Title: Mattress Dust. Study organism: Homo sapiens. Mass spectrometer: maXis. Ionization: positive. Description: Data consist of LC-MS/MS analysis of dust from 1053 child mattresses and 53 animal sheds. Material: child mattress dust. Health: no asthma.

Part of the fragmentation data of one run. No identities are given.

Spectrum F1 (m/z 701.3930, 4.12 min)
701.394,"100.0";698.355,"2.2"

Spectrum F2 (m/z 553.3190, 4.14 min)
553.419,"3.8";553.319,"100.0"

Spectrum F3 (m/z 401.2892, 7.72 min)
401.288,"100.0";399.177,"1.1";298.303,"0.8";297.298,"5.2";296.295,"18.0"

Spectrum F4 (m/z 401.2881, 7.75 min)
401.287,"100.0";399.178,"3.4";298.301,"1.4";297.298,"8.5";296.294,"36.2";239.231,"1.2";142.939,"1.1"

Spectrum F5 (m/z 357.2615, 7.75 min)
357.260,"100.0";296.294,"11.3"

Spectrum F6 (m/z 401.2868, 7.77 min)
401.287,"100.0";399.175,"8.8";298.300,"3.1";297.296,"19.6";296.294,"82.6";282.276,"3.1";239.231,"3.6";142.939,"4.2"

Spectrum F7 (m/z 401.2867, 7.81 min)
401.285,"100.0";319.284,"3.1";297.299,"9.2";296.294,"45.0";151.096,"9.3";124.989,"3.2"

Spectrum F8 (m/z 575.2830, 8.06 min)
575.282,"100.0";456.344,"5.2";455.336,"10.3";177.117,"8.8";133.086,"7.7"

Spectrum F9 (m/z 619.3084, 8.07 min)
619.309,"100.0";539.333,"2.3";500.349,"3.2";499.362,"10.8";133.088,"2.3"

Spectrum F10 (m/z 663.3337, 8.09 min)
663.335,"100.0";661.389,"2.4";583.380,"1.8";544.407,"1.9";544.368,"1.7";543.383,"4.8"

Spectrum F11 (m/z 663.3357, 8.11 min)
663.336,"100.0";661.379,"3.1";562.387,"2.5";561.394,"2.0";544.392,"3.0";543.387,"2.8"

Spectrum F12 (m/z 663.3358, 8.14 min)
663.332,"100.0";133.085,"7.4"

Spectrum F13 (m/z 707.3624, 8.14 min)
707.362,"100.0";606.426,"2.9";605.418,"3.5";587.402,"3.6"

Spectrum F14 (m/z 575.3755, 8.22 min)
575.375,"100.0";228.202,"2.2"

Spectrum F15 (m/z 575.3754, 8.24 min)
575.376,"100.0"

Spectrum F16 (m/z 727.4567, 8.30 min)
727.455,"100.0"

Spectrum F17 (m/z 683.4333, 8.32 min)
683.433,"100.0"

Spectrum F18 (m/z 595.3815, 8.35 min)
595.381,"100.0";509.268,"3.1"

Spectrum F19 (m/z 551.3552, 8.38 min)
551.354,"100.0";465.248,"3.7"

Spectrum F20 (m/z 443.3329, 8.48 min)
443.332,"100.0";441.307,"5.4"

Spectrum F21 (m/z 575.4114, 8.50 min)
575.412,"100.0";399.746,"2.9"

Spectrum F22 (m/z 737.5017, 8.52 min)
737.501,"100.0"

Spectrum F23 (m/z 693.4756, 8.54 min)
693.474,"100.0"

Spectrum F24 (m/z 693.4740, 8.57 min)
693.475,"100.0"

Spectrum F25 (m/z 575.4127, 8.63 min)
575.413,"100.0"

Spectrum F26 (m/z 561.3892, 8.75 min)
561.396,"100.0";421.228,"7.5";385.245,"10.3";375.198,"10.4";221.139,"10.4";177.112,"27.2";166.092,"10.3";144.076,"13.5";133.086,"31.1"

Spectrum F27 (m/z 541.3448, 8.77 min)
541.344,"100.0";538.825,"4.3";525.285,"2.7";427.203,"3.5";413.288,"2.6";377.223,"3.0";340.321,"3.6";333.189,"5.5";289.163,"3.5";177.111,"6.0";144.077,"4.0";133.086,"3.8"

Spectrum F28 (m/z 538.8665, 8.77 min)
525.286,"29.8";377.213,"45.4";333.189,"25.0";289.160,"40.0";283.260,"51.4";188.106,"26.1";177.111,"83.9";166.090,"28.7";144.075,"42.6";133.085,"100.0"

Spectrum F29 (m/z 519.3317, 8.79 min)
519.331,"100.0";517.367,"28.9";516.820,"4.5";516.322,"2.7";463.256,"3.5";419.236,"3.7";378.216,"2.8";377.213,"7.7";359.211,"5.3";333.192,"7.8";289.160,"6.7";261.129,"2.8";221.141,"2.9";181.000,"2.7";177.112,"8.0";166.090,"4.1";162.988,"8.0";144.076,"5.0";133.086,"7.9"

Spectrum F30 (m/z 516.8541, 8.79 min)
481.261,"28.2";421.241,"18.0";377.216,"56.5";375.203,"38.0";357.212,"20.5";333.188,"47.4";309.183,"21.7";289.162,"33.2";221.139,"30.0";188.098,"25.9";177.113,"87.0";166.086,"33.9";144.075,"64.4";133.086,"100.0";102.069,"26.9"
